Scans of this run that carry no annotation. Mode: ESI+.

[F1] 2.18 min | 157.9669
Ion m/z = 155.058
abundance = 100

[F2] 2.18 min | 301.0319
Ion m/z = 156.011,172.865,201.069,204.901,212.037,214.205,216.944,217.861,219.943,227.061,231.213,254.957,258.884,260.994,261.097,262.089,262.860,263.861,263.877,263.987,267.896,272.972,281.915,282.056,285.095,285.174,286.861,291.881
abundance = 23,25,21,22,29,21,30,98,72,24,30,20,44,36,23,26,27,48,100,40,20,45,21,23,29,35,20,29

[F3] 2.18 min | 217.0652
Ion m/z = 155.005,156.012,156.970,158.038,159.027,169.876,169.988,173.005,174.936,174.949,174.961,174.971,177.009,177.036,177.163,177.937,177.955,179.993,185.977,185.984,197.954,198.072,200.000,201.045,202.053,202.141,203.102,213.183
abundance = 17,48,19,17,43,14,16,19,20,100,28,14,23,24,25,47,18,21,21,86,13,20,77,32,17,21,20,13

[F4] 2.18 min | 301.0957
Ion m/z = 157.993,171.134,172.872,174.932,176.934,197.152,201.007,203.987,205.149,206.923,217.856,217.864,219.939,219.945,221.860,226.931,229.114,243.896,245.873,252.980,254.996,263.874,265.917,281.114,283.101,284.141,285.094,286.246
abundance = 38,31,49,49,92,44,50,34,29,30,81,100,30,78,42,37,30,29,50,37,37,55,32,65,59,52,32,56

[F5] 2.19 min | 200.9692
Ion m/z = 154.045,154.999,157.044,158.000,158.963,158.999,159.015,159.027,159.937,159.967,160.054,160.916,161.968,163.003,163.031,164.974,181.986,182.962,183.935,184.029,184.968,184.975,185.969,187.017,192.135
abundance = 6,5,5,16,100,7,11,24,12,10,10,10,5,8,5,4,6,11,12,10,8,5,5,16,7

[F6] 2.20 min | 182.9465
Ion m/z = 165.054,165.921,166.087,167.003,167.016,168.980,178.990,179.129,181.118
abundance = 100,15,21,12,44,11,32,24,14

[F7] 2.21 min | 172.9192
Ion m/z = 154.040,154.968,155.010,155.969,155.977,156.923,156.975,157.003,157.973,157.982,158.002,158.061,158.095,158.953,158.962,159.002,159.008,159.016,159.056
abundance = 2,9,1,3,2,2,7,1,3,1,100,2,1,2,6,3,4,3,1

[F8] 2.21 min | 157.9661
Ion m/z = 155.165
abundance = 100

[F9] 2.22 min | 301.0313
Ion m/z = 156.976,160.918,170.902,174.066,178.931,183.915,188.018,193.959,200.005,205.186,215.023,217.859,218.862,218.873,220.959,221.949,229.157,240.911,241.952,242.996,245.878,247.020,258.891,263.004,263.868,273.173,283.235,285.171
abundance = 24,27,31,26,28,32,30,24,53,40,31,100,40,35,34,28,28,29,33,34,39,27,59,43,41,42,27,34

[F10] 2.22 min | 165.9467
Ion m/z = 150.050,150.969,151.036,152.034,152.068,153.980,155.973,156.014
abundance = 6,7,44,8,9,7,100,9

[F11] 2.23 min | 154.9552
Ion m/z = 153.995,154.001,154.034,154.130,154.162,154.963,154.988,154.997,155.050,155.081,155.087,155.122,155.163
abundance = 26,11,11,24,8,16,100,77,7,27,59,8,10

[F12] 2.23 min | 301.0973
Ion m/z = 163.027,166.978,198.991,207.931,211.044,213.020,217.864,217.995,218.980,219.942,219.952,220.864,221.890,222.021,226.922,240.902,242.976,244.940,253.901,258.903,258.977,258.992,260.975,262.860,267.961,275.151,282.045,285.097
abundance = 19,20,22,22,22,28,72,24,20,29,100,35,33,23,26,24,19,42,24,32,22,22,20,39,28,27,35,34

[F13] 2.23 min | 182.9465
Ion m/z = 154.097,156.096,164.069,165.053,165.062,165.084,166.054,166.965,167.013,168.015,168.990
abundance = 55,51,38,100,53,68,63,40,63,52,93

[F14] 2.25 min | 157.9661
Ion m/z = 155.119
abundance = 100

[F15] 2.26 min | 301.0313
Ion m/z = 172.089,174.866,183.029,197.022,199.036,200.928,213.039,216.861,217.861,219.894,219.951,220.886,230.916,234.163,239.067,240.997,246.078,258.889,260.050,260.991,262.862,262.880,262.961,263.865,274.156,275.150,282.066,285.103
abundance = 28,23,36,31,43,22,22,41,48,24,34,24,30,33,23,54,23,100,34,29,97,27,31,32,64,27,25,33

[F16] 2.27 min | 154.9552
Ion m/z = 153.961,154.000,154.010,154.078,154.085,154.128,154.962,154.972,154.983,154.992,155.073,155.088,155.101,155.128,155.149
abundance = 8,14,5,7,14,10,7,6,41,100,5,22,25,6,5

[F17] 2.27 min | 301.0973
Ion m/z = 155.924,160.859,161.091,171.999,172.865,173.873,182.013,184.026,201.889,215.021,217.862,219.945,220.886,244.859,244.900,256.896,258.892,261.032,261.862,261.931,262.855,263.864,272.146,283.101,285.025,285.172,287.070,294.183
abundance = 40,16,16,17,20,47,22,35,21,20,100,16,16,23,27,17,48,20,23,30,16,19,22,32,19,34,20,19

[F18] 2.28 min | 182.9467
Ion m/z = 157.094,165.047,165.059,165.072,165.922,165.930,167.007,167.018,178.990,179.994
abundance = 25,41,43,39,68,47,100,54,44,27

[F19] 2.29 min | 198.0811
Ion m/z = 155.089,155.972,155.979,156.010,156.925,156.967,158.002,158.962,159.026,159.965,160.045,160.057,161.086,162.987,169.085,179.986,181.981,182.962,183.935,184.028,192.138
abundance = 7,18,9,4,8,5,96,100,6,10,5,26,11,6,5,14,9,6,7,7,6

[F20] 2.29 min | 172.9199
Ion m/z = 154.968,155.971,155.979,156.079,156.983,158.003,158.100,158.956,158.965,159.005,166.146,169.793
abundance = 12,3,5,2,2,100,2,12,6,3,2,2

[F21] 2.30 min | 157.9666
Ion m/z = 149.985,152.040,153.027
abundance = 86,90,100

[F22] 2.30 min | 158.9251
Ion m/z = 155.141
abundance = 100

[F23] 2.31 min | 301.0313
Ion m/z = 156.001,171.886,182.106,186.987,203.835,217.848,217.865,219.953,220.886,221.946,229.989,235.865,235.876,241.844,256.066,257.095,263.865,265.018,265.134,267.742,274.812,279.180,282.114,283.061,284.218,285.105,285.160,285.177
abundance = 21,50,21,21,36,47,100,34,22,33,21,21,26,61,30,21,44,23,30,22,21,27,30,30,26,25,22,22

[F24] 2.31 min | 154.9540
Ion m/z = 153.960,153.998,154.083,154.092,154.123,154.966,154.990,155.042,155.067,155.081,155.088,155.096,155.107,155.119,155.130
abundance = 2,28,3,2,3,3,100,6,5,7,13,11,7,4,3

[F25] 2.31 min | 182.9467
Ion m/z = 155.940,159.973,163.089,165.056,166.018,166.054,167.006,167.014,169.818,177.158,181.130
abundance = 50,67,38,33,43,100,38,95,34,37,35

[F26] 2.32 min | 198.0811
Ion m/z = 154.965,155.969,155.979,156.010,156.965,156.976,158.002,158.961,159.023,159.963,159.970,160.053,160.965,161.090,162.182,179.990,181.984,182.965,182.983
abundance = 3,12,17,4,8,9,98,100,6,6,5,5,6,8,3,27,4,13,3

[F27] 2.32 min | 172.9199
Ion m/z = 154.963,154.987,155.970,155.984,156.923,156.962,158.002,158.952,158.961,159.005,159.028
abundance = 9,2,6,7,4,3,100,2,11,7,2

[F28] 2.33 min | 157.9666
Ion m/z = 156.959,157.013,157.046,157.074,157.086,157.103,157.135,158.002,158.038,158.050,158.062,158.070,158.095,158.121,158.131,158.154
abundance = 1,4,24,4,29,11,3,95,3,1,1,2,100,3,2,4

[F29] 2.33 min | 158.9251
Ion m/z = 157.079
abundance = 100

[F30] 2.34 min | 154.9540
Ion m/z = 150.014
abundance = 100

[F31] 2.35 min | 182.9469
Ion m/z = 163.992,165.055,165.075,167.006,167.015,167.023,170.128,178.121
abundance = 65,58,68,100,52,51,76,76

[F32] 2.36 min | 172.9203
Ion m/z = 154.098,154.968,155.065,155.971,155.980,156.976,158.001,158.957,158.966,166.989
abundance = 1,9,2,10,2,7,100,6,7,2

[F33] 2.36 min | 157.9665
Ion m/z = 154.084,155.011,155.106
abundance = 100,45,50

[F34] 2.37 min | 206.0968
Ion m/z = 154.101,163.957,166.958,167.010,167.975,167.985,168.044,168.052,168.946,168.968,168.979,185.072,188.054,190.086
abundance = 6,6,100,9,7,16,5,9,8,6,10,10,16,6

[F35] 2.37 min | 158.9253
Ion m/z = 150.122
abundance = 100

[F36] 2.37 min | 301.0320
Ion m/z = 192.147,202.105,205.196,206.087,215.868,217.854,217.862,217.870,219.942,222.863,227.174,243.002,244.867,256.058,258.887,258.935,260.005,260.878,261.006,262.862,263.204,263.890,265.151,275.136,285.103,285.137,285.176,294.008
abundance = 61,44,31,58,29,51,59,66,43,62,32,34,40,28,62,31,28,40,53,50,28,27,37,78,100,47,44,31

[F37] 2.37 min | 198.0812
Ion m/z = 155.961,155.968,155.977,156.015,156.918,156.962,156.972,156.982,158.003,158.961,159.005,159.014,159.025,159.967,160.052,170.127,179.985,179.993,182.955,182.964,183.934,192.957
abundance = 5,9,12,3,3,5,6,5,93,100,3,5,3,4,6,3,8,9,5,6,4,3

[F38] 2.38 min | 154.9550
Ion m/z = 152.152
abundance = 100

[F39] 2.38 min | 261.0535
Ion m/z = 151.843,154.092,158.994,165.905,177.955,181.942,186.116,188.988,194.119,203.071,205.092,212.934,218.952,218.998,219.049,219.058,219.951,221.805,223.915,224.004,245.150,245.161,246.981,249.906,252.815
abundance = 27,66,27,29,62,29,31,28,28,93,32,37,31,34,30,28,44,23,100,56,50,43,30,42,24

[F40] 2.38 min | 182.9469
Ion m/z = 155.103,165.060,165.920,166.062,166.979,167.012
abundance = 69,47,54,63,51,100

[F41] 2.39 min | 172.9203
Ion m/z = 154.004,154.973,155.982,157.973,158.002,158.961
abundance = 3,4,3,2,100,10

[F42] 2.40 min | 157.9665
Ion m/z = 156.959,157.016,157.049,157.074,157.084,157.103,158.003,158.064,158.096,158.120,158.148,158.159,158.169
abundance = 2,2,20,5,27,9,82,2,100,2,4,4,3

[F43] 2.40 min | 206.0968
Ion m/z = 163.998,164.904,166.958,166.979,167.007,167.019,167.987,168.056,168.986,184.110,188.071,188.126,191.989,192.099,193.015
abundance = 14,12,100,18,23,11,15,12,12,14,19,14,9,10,9

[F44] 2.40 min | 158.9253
Ion m/z = 158.002,158.031,158.038,158.097,158.121,158.157,158.960,158.970,158.988,159.007,159.046,159.053,159.066,159.082,159.092,159.102,159.115,159.130,159.169
abundance = 62,2,2,100,2,4,14,2,2,5,2,2,2,3,9,9,7,3,2

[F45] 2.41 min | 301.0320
Ion m/z = 184.999,205.003,205.190,212.124,215.092,216.996,218.141,219.056,219.856,221.945,222.978,228.139,233.161,242.899,243.066,243.086,246.066,254.091,254.941,258.883,260.972,260.994,262.856,262.996,263.870,282.060,283.031,284.155
abundance = 89,39,46,39,74,39,75,52,39,41,62,41,48,67,39,71,43,59,100,67,64,43,48,39,59,57,44,46

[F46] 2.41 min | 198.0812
Ion m/z = 155.963,155.974,156.012,156.964,156.979,158.003,158.961,159.002,159.029,159.960,159.970,160.055,170.126,179.991,181.982,182.956,182.967,183.936,191.141,196.127
abundance = 4,19,3,3,9,65,100,8,4,4,9,11,34,12,3,4,4,5,5,5

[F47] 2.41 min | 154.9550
Ion m/z = 153.999,154.045,154.070,154.125,154.138,154.152,154.159,154.968,154.990,154.998,155.048,155.065,155.078,155.087,155.098,155.147,155.164
abundance = 31,9,5,6,4,6,7,15,100,41,4,6,7,28,5,4,7

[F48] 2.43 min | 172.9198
Ion m/z = 154.903,154.995,155.972,156.966,157.103,158.002,158.957,158.964,158.998,159.019,159.109,170.200
abundance = 2,2,6,3,2,100,10,7,2,3,3,2

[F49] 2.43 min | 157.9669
Ion m/z = 156.985,157.046,157.082,157.108,157.135,158.002,158.040,158.074,158.096,158.121,158.152,158.161,158.167
abundance = 1,14,19,3,1,81,2,2,100,5,3,5,2

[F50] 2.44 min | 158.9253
Ion m/z = 158.002,158.053,158.095,158.155,158.165,158.959,158.999,159.010,159.044,159.064,159.071,159.085,159.093,159.104,159.112,159.120,159.147
abundance = 81,2,100,5,2,9,7,3,9,8,7,4,14,11,7,2,2

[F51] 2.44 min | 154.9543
Ion m/z = 153.997,154.006,154.024,154.063,154.101,154.131,154.159,154.964,154.990,155.056,155.072,155.085,155.109,155.126,155.159
abundance = 21,16,5,7,3,5,3,6,100,3,6,3,3,11,20

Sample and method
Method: UPLC-QTOF DDA MS/MS, 1 uL injection
Run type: blank
Study: Zostera 171106 CDWpeak 150-1200mz
Keywords: seagrass
Accession: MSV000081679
